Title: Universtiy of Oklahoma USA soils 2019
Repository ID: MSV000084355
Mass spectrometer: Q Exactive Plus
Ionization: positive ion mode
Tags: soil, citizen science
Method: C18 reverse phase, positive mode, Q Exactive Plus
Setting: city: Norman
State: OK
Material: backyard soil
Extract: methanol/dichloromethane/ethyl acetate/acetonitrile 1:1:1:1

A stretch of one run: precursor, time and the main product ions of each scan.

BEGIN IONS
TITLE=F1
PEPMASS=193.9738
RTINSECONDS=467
176.071 4
152.948 2
135.044 100
107.049 18
58.066 29
END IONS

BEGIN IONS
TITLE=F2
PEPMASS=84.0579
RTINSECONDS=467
84.056 100
77.934 4
56.050 53
END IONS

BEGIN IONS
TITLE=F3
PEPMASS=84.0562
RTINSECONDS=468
84.056 100
56.050 58
END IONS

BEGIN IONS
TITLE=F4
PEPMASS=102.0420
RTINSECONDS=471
88.024 21
79.018 48
70.013 17
56.965 100
END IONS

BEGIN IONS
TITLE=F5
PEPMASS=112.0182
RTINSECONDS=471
112.018 28
98.008 60
97.010 4
94.065 2
89.002 100
88.005 4
77.013 10
70.066 3
69.897 2
END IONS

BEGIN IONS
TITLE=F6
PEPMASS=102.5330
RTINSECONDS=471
88.024 24
79.018 39
70.013 8
63.984 2
56.965 100
END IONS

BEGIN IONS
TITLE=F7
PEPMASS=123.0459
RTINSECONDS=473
100.025 25
82.065 23
79.018 100
56.966 44
END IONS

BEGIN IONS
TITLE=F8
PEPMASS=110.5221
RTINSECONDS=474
106.015 2
99.014 8
97.010 38
96.010 12
93.045 4
90.948 5
88.005 58
87.004 100
83.061 4
78.999 2
77.999 15
72.938 7
70.992 2
70.989 1
70.066 2
70.041 2
69.070 4
69.045 11
68.994 1
60.045 2
56.965 4
55.055 1
END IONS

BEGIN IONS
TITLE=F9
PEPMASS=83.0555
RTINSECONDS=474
80.651 25
79.205 25
70.830 100
66.092 26
56.050 59
55.149 23
52.859 25
END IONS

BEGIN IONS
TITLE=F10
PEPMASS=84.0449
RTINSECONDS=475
84.045 100
56.050 23
END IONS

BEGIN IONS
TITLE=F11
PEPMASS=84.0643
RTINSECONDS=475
56.050 100
END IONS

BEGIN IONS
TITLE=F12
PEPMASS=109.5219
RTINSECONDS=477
98.014 8
96.010 13
93.045 1
90.948 3
89.009 1
87.004 100
86.007 4
77.999 13
74.998 2
72.938 4
69.045 7
67.055 1
END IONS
